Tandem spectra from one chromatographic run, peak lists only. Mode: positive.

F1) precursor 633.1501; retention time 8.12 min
m/z: 633.149,356.069,357.066,301.058,300.065,355.070,286.011,225.053,358.060,287.004,361.023,299.057,225.021
I: 100,2,1,1,1,1,1,1,1,1,1,1,1

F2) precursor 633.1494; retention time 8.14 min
m/z: 633.149,357.071,223.065,356.070,355.066,301.058,299.066,225.052,358.066,287.009,285.010
I: 100,1,1,1,1,1,1,1,1,1,1

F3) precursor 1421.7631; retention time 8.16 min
m/z: 810.598,811.602,808.583,812.606,809.588,751.524,752.530,749.508,813.616
I: 100,44,21,13,11,7,3,2,2

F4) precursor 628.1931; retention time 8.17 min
m/z: 355.068,299.061,223.062,225.043,359.026,285.008,357.063,356.063,303.019,300.061,371.096,286.009,373.080,167.056,224.063,360.023,281.052,301.050
I: 100,83,63,44,42,39,24,22,19,17,14,13,13,12,12,11,10,9

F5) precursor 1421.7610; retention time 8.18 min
m/z: 810.597,811.600,808.581,809.585,812.604,751.526,752.526,749.509,813.606
I: 100,49,23,13,12,8,4,2,2

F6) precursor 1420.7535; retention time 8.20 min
m/z: 810.595,811.600,808.581,809.586,812.598,751.522,752.522,749.510,813.609,627.533
I: 100,48,26,13,12,8,4,3,2,2

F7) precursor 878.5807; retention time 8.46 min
m/z: 146.982,810.601,627.531,811.604,751.530,808.588,752.529,625.513,628.543,605.534,164.999,812.604,749.504,184.075,810.467,606.550,753.520,627.462
I: 100,87,49,41,40,25,24,20,18,15,13,13,11,10,10,10,10,9

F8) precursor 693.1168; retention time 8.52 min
m/z: 693.117,184.072,691.514,185.077,225.112,184.032,223.093,560.242,226.114,207.093,125.000,689.520,677.122,417.022,420.970,357.277
I: 100,86,19,12,11,9,8,7,6,5,4,4,3,3,3,3

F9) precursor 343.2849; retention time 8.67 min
m/z: 184.073,264.266,125.003,265.261,264.203,185.068,109.106,123.122,116.996
I: 100,47,12,12,8,5,5,4,4

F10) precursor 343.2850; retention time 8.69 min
m/z: 184.073,264.270,185.081,265.273,256.263,125.000,341.189,110.073,111.109
I: 100,44,12,12,9,7,6,6,4

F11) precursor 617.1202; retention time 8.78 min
m/z: 617.117,299.065,300.045,223.058,358.058,225.050,224.071,301.052,285.007,281.058,353.097,227.038,167.043
I: 100,5,3,3,2,2,2,2,2,2,2,2,1

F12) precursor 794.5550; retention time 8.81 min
m/z: 184.074,146.984,185.078,666.487,542.493,725.559,186.078,613.506,667.484,726.563,737.524,543.492
I: 100,16,12,9,7,7,5,4,4,3,3,3

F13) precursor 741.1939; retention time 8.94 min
m/z: 299.062,359.027,167.057,239.095,300.064,225.044,415.036,344.975,360.030,355.067,301.059,184.074,281.051,149.047,285.011,416.037,361.026,168.055
I: 100,50,41,36,26,22,19,18,16,15,14,14,12,9,9,8,8,6

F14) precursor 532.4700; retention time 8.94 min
m/z: 532.466,262.261,465.239
I: 100,4,4

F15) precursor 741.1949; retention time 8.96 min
m/z: 299.060,359.027,167.057,239.094,300.062,225.044,415.034,344.975,360.028,355.069,301.060,361.025,281.052,149.047,285.008,416.036,240.096,184.074
I: 100,50,47,36,24,24,18,18,14,13,13,11,11,11,11,9,8,8

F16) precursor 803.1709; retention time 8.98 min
m/z: 184.075,619.469,146.984,541.118,467.100,359.052,743.464,542.115,620.475,543.118,744.470,468.098,185.078,597.479,285.041,360.058,621.469,598.480
I: 100,41,38,28,22,17,16,12,12,11,9,8,8,6,5,5,4,4

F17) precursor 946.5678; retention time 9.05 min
m/z: 810.602,146.984,811.600,751.517,752.527,627.527,628.553,812.607,808.588,749.505,808.547,605.547,184.077,809.502,810.348,666.484,809.573,752.470
I: 100,81,66,35,26,23,17,17,15,15,14,13,11,10,10,10,10,10

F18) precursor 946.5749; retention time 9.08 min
m/z: 810.605,146.986,811.600,751.540,752.526,627.529,812.614,605.547,810.501,808.584,628.540,753.533,749.495,666.473,725.540,809.574,627.405,809.524
I: 100,60,36,34,29,27,20,15,15,15,13,12,11,10,9,8,8,8

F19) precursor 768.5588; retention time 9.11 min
m/z: 184.074,164.010,146.984,766.475,605.550,627.537,120.971,185.079,666.492,727.474,542.482,627.504,725.568,167.978,725.506,629.498,461.202,667.484
I: 100,40,26,19,17,17,15,14,12,10,9,9,8,7,7,7,6,6

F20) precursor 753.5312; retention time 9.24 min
m/z: 184.074,146.984,569.456,185.080,570.456,547.467,548.472,693.446,753.531,360.260,571.455,694.445
I: 100,26,15,8,6,6,4,4,3,3,2,2

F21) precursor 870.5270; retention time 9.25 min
m/z: 802.549,146.985,803.538,619.479,743.464,620.476,744.472,184.077,619.360,743.385,810.561,621.471,810.608,804.496,627.537,804.548,751.525,691.518
I: 100,69,55,53,46,43,25,20,17,14,14,13,12,12,10,10,10,9

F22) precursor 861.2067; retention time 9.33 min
m/z: 858.206,857.205,859.204,861.203
I: 100,76,73,13

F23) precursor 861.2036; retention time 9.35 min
m/z: 858.205,857.205,859.204,861.209
I: 100,72,71,12

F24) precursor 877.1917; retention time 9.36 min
m/z: 541.122,542.123,467.102,543.120,433.074,359.052,810.604,468.102,469.101,146.983,360.056,811.595,615.138,434.077,751.517,544.126,435.062,285.036
I: 100,54,41,36,28,27,22,18,16,14,12,12,10,10,10,9,8,8

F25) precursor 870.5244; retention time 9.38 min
m/z: 802.535,743.465,619.466,146.983,620.471,803.550,744.462,620.425,597.479,804.542,621.456,598.483,619.362,745.460,619.265,619.312,313.270,805.543
I: 100,61,56,54,38,34,34,19,12,11,10,9,8,8,6,6,6,6

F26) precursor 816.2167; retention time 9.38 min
m/z: 184.073,299.060,355.067,239.094,167.056,359.029,285.009,240.097,146.983,356.069,225.041,415.036,300.059,416.026,418.994,185.073,301.057,631.468
I: 100,57,51,38,29,23,16,15,15,14,12,11,10,10,9,9,8,7

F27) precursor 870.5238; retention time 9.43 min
m/z: 802.534,619.466,146.984,743.461,803.544,620.471,744.476,744.443,597.483,804.544,621.472,810.600,627.543,811.610,620.405,743.343,745.464,164.995
I: 100,98,80,77,48,46,33,24,18,17,9,8,7,7,6,6,6,5

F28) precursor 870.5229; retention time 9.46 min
m/z: 619.467,802.533,743.458,146.983,803.536,620.471,597.480,744.466,804.533,619.387,313.273,745.468,598.496,621.471,164.991,810.590,627.518,802.346
I: 100,93,70,62,48,43,27,22,21,16,12,10,9,9,8,7,6,5

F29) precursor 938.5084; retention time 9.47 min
m/z: 802.536,743.457,619.471,803.541,146.983,744.472,620.470,804.518,620.435,810.609,743.378,811.568,597.453,597.495,745.468,745.399,810.549,621.446
I: 100,64,50,47,27,24,20,17,11,9,9,8,8,7,7,7,7,6

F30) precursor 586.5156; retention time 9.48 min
m/z: 586.513,264.271,583.477,376.257,518.319
I: 100,11,7,5,4

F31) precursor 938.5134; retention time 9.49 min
m/z: 802.530,743.462,803.532,619.473,146.982,744.456,620.467,810.599,620.428,146.961,804.532,802.433,751.512,326.057,597.476,313.271,478.330,745.484
I: 100,50,49,49,32,21,17,17,17,13,12,11,11,9,8,7,7,7

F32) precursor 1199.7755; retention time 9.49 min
m/z: 1199.773,802.533,803.537,810.607,1197.756,725.551,619.456,184.067,726.546,744.458,804.538,751.531,743.454,752.517,1197.657,808.579,812.592,871.537
I: 100,21,9,8,6,5,4,4,4,4,4,4,3,3,3,3,3,3

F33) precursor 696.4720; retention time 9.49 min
m/z: 560.497,561.504,561.480,562.510,560.273,563.518,311.294,693.453,561.399,560.372,146.980,561.269,561.199,597.471
I: 100,49,38,14,11,10,7,6,6,6,6,5,4,4

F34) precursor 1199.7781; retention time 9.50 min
m/z: 1199.783,802.536,810.578,803.549,743.442,811.612,725.544,811.552,812.598,184.067,745.480,870.506,619.447,804.520,723.494,808.561,1197.751,726.561
I: 100,21,13,13,5,5,5,5,5,4,4,4,4,4,4,3,3,3

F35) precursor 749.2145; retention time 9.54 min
m/z: 569.449,146.984,749.214,693.447,184.075,547.463,359.256,694.451,237.225,360.251,605.553,355.072,390.267,361.026,570.442,219.212,568.506,548.453
I: 100,97,91,50,44,35,18,16,12,11,10,10,10,9,8,8,7,6

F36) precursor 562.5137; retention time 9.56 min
m/z: 562.516,560.495,560.266,262.257,560.213,559.466,263.259,559.505,264.270,236.241,136.076,236.127,544.483,560.125,234.216,265.262
I: 100,53,10,4,3,3,2,2,2,2,1,1,1,1,1,1

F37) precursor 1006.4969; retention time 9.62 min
m/z: 802.535,743.464,803.535,619.477,810.605,146.986,804.543,744.464,620.469,811.605,164.929,745.482,871.502,870.504,751.546,803.381,802.324,1004.227
I: 100,55,48,37,24,22,18,17,16,11,9,9,8,7,7,7,7,6

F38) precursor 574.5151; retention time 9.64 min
m/z: 574.516,572.411
I: 100,1

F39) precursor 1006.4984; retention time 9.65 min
m/z: 802.532,803.543,743.469,619.473,146.986,744.464,804.561,810.611,620.466,751.535,870.517,811.614,752.542,619.395,808.563,870.415,146.952,743.386
I: 100,43,28,21,19,17,15,11,7,7,7,6,5,4,4,4,3,3

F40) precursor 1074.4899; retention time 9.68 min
m/z: 802.539,803.543,804.555,743.472,744.469,810.571,619.469,226.950,743.406,803.425,146.985,620.475,752.525,811.617,805.567,802.397,870.557,804.467
I: 100,37,22,22,18,16,15,13,12,10,8,8,8,8,7,7,6,6

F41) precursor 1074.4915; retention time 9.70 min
m/z: 802.538,803.534,743.467,619.461,803.470,146.987,810.601,804.533,226.957,804.597,810.517,870.503,620.421,744.430,620.477,811.591,744.487,745.484
I: 100,48,25,20,13,13,12,11,11,9,8,8,8,7,7,7,7,6

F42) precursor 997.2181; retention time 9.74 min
m/z: 541.122,929.231,930.232,433.075,542.122,931.228,543.117,467.098,434.073,507.091,615.139,932.231,616.143,468.102,508.094,802.536,435.076,469.104
I: 100,59,58,53,50,43,31,28,24,22,21,20,12,11,11,11,10,10

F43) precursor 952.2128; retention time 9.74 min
m/z: 541.121,542.122,467.103,433.076,543.117,615.140,434.077,469.099,544.116,468.106,616.143,507.093,617.142,435.079,508.094,359.050,211.018,689.152
I: 100,58,36,36,31,16,15,13,12,12,11,10,9,8,7,7,5,5

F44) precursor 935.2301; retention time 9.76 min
m/z: 932.230,931.230,933.228,935.229,802.537,930.234,743.470
I: 100,73,62,12,4,3,2

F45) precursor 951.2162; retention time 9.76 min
m/z: 541.122,542.123,433.077,543.122,467.106,468.100,615.144,434.075,616.133,469.106,435.079,507.084,544.126,359.058,467.041,146.984,617.146,508.094
I: 100,46,41,30,24,15,14,11,10,10,9,9,8,8,7,6,6,6

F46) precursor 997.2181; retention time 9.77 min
m/z: 541.124,929.233,930.234,433.079,542.128,467.103,931.236,615.150,543.118,932.236,434.077,507.096,468.105,544.122,802.540,803.546,616.124,933.237
I: 100,56,52,44,42,33,29,27,27,22,21,17,14,14,13,12,11,11

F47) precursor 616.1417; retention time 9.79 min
m/z: 616.142,358.071,239.099,357.068,301.063,241.098,356.069,299.064,240.099,167.060,287.003,285.012,359.071,288.012,300.064,302.057,169.054,355.065
I: 100,9,8,8,7,6,6,6,6,5,5,4,3,3,3,3,3,3

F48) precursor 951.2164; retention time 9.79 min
m/z: 541.116,542.120,543.118,433.072,467.101,615.141,616.142,811.613,468.101,434.080,544.130,507.102,146.987,360.050,541.021,752.545,359.047,802.505
I: 100,58,32,31,23,21,15,15,15,15,14,12,10,10,10,9,9,9

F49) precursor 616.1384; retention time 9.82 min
m/z: 616.142,357.063,358.061,356.072,287.008,167.056,240.088,355.074,241.100,301.049,420.992,299.070,300.058,304.022,356.042,346.952,359.056,303.059
I: 100,16,14,10,10,9,9,8,8,7,6,6,6,6,6,5,5,5

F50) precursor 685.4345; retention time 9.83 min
m/z: 685.434,685.149
I: 100,1

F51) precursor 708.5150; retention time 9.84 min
m/z: 607.394,495.265,551.333,439.202,608.393,663.450,184.074,496.269,552.335,185.080,664.454,607.332,551.244,440.203,665.456,706.536,553.328,552.263
I: 100,97,83,50,46,43,42,31,20,19,15,15,14,14,10,10,8,8

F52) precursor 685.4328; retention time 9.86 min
m/z: 685.434
I: 100

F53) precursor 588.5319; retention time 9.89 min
m/z: 588.528,158.965,264.252,586.522,226.952
I: 100,1,1,1,1

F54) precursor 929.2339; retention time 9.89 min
m/z: 929.232,226.950,802.524,158.963,294.935,725.565,362.926,588.525,803.550,796.565,355.070,619.477,726.564,725.509,371.105,860.525,589.527,373.100
I: 100,69,14,11,10,8,8,7,5,5,5,5,5,5,4,4,4,4

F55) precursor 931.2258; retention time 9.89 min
m/z: 929.225,931.224,226.953,158.966,619.473,802.535,146.983,725.562,803.540,743.467,666.493,796.587,273.095,620.468,588.529,226.898,802.481,726.567
I: 100,71,53,14,11,10,9,9,7,7,6,5,5,5,5,4,4,4

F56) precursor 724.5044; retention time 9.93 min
m/z: 685.434,588.530,686.435,589.533,542.492,687.436,666.477,590.542,686.297
I: 100,39,32,16,6,5,4,4,2

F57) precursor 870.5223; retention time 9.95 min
m/z: 619.469,802.535,743.461,146.984,803.538,620.475,744.470,597.488,744.429,804.550,597.454,598.497,743.344,313.264,164.993,487.226,800.500,867.681
I: 100,89,67,56,49,35,25,15,15,15,13,10,9,8,8,7,6,6

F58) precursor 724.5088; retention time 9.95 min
m/z: 685.434,588.532,686.439,589.535,542.490,666.484,687.445,590.534,146.980,543.492,703.457
I: 100,48,35,17,10,7,6,5,4,3,2

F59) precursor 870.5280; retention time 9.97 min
m/z: 802.538,619.472,146.983,743.471,803.542,620.476,744.478,804.541,621.471,802.422,597.483,164.994,487.222,810.583,313.267,598.483,745.479,743.305
I: 100,76,57,52,39,34,18,15,10,8,6,6,6,6,6,5,5,5

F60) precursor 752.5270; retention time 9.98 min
m/z: 146.984,184.075,614.538,752.526,569.438,693.450,547.464,548.477,570.450,615.537,694.456,685.439,164.990,158.968,226.953,686.458,237.220,439.221
I: 100,81,39,38,37,30,27,22,21,17,17,14,13,10,9,8,8,8

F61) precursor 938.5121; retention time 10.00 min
m/z: 802.539,619.470,743.471,803.542,146.984,620.468,744.454,597.497,804.538,810.604,621.477,743.346,810.549,935.239,273.086,627.524,745.463,598.476
I: 100,52,50,44,36,34,22,16,10,8,7,7,7,6,6,5,5,5

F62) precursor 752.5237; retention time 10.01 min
m/z: 146.984,184.074,569.441,614.552,693.429,570.456,547.478,569.387,615.545,685.443,548.467,694.460,164.999,226.947,614.440,439.224,216.908,547.413
I: 100,65,46,39,22,21,17,16,15,10,9,9,8,8,7,6,6,6

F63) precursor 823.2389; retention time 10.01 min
m/z: 823.238,146.981,752.531,226.954,184.074,765.542,619.571,569.451,641.536,693.415,588.539,753.512,642.554,239.093,299.066,640.599,763.520,645.471
I: 100,70,23,21,20,16,13,12,11,11,10,9,8,8,8,8,8,8

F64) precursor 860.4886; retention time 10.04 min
m/z: 226.951,158.965,146.982,666.506,802.533,619.475,792.465,619.428,725.562,792.498,542.501,588.551,667.485,589.538,743.457,802.481,803.525,666.445
I: 100,35,24,20,19,17,17,16,16,15,15,14,14,13,13,12,11,11

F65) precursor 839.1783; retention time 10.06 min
m/z: 839.170,184.075,146.984,226.951,619.463,777.552,654.558,184.052,355.067,782.486,777.505,597.487,158.970,776.567,837.625,778.584,836.610,360.035
I: 100,46,37,27,13,11,9,9,8,8,8,8,7,7,7,7,7,6

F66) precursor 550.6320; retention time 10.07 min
m/z: 550.626,264.260,298.348,284.289,236.225,547.443,135.120,266.264,208.213,305.928,299.347,548.428
I: 100,18,8,7,6,6,4,4,4,4,4,4

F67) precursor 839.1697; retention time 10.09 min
m/z: 839.176,146.982,226.950,184.074,223.058,836.579,362.922,631.557,653.562,654.552,835.670,837.620,802.525,632.559,357.064,778.553,355.067,299.058
I: 100,23,19,13,7,6,6,5,5,5,4,4,4,4,4,4,4,4

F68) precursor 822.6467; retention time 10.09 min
m/z: 822.648,146.982,184.072,226.954,752.521,547.474,694.454,641.539,764.608,765.517,766.556,752.486,619.572,753.479,641.594,640.557,693.433,542.258
I: 100,56,28,25,17,16,14,13,11,11,10,10,9,8,8,7,7,7

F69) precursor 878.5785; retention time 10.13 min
m/z: 146.982,810.596,751.520,627.523,810.503,812.615,811.593,752.517,628.536,605.546,749.514,625.523,808.590,226.946,822.651,629.512,158.967,811.483
I: 100,82,54,38,33,28,26,24,23,20,15,12,12,11,11,10,10,8

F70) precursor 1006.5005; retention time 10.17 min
m/z: 1004.245,1003.244,802.531,803.540,619.473,804.541,620.475,743.454,744.465,146.980,802.434,810.585,870.543,811.621,158.966,803.428,597.487,226.950
I: 100,84,45,23,14,13,12,12,11,9,7,6,6,5,5,5,4,4

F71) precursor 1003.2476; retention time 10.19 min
m/z: 1003.247,802.541,355.069,356.071,359.027,803.535,619.476,357.067,743.467,299.061,373.096,371.093,223.068,431.086,429.090,430.092,226.954,361.021
I: 100,8,5,4,3,3,2,2,2,2,2,2,2,2,2,1,1,1

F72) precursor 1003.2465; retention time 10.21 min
m/z: 1003.247,355.069,371.099,802.536,299.062,357.067,356.072,359.025,373.094,429.087,372.102,430.087,223.065,360.030,803.531,361.024,431.082,300.061
I: 100,6,3,3,2,2,2,2,2,2,1,1,1,1,1,1,1,1

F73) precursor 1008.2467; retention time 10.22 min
m/z: 1005.246,1006.245,1004.248,1008.245,1003.250,802.536,803.541
I: 100,73,64,19,6,4,2

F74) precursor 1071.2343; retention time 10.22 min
m/z: 541.118,1004.248,542.119,1003.253,1005.247,507.092,543.119,615.136,1006.242,467.099,616.142,508.094,581.112,802.534,468.101,433.067,509.098,617.137
I: 100,62,57,52,43,40,34,31,22,18,18,18,18,16,15,14,13,13

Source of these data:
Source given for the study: animalia
Acquired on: maXis
Preparation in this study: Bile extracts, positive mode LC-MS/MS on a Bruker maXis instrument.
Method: positive mode LC-MS/MS, maXis
Material: bile
Study: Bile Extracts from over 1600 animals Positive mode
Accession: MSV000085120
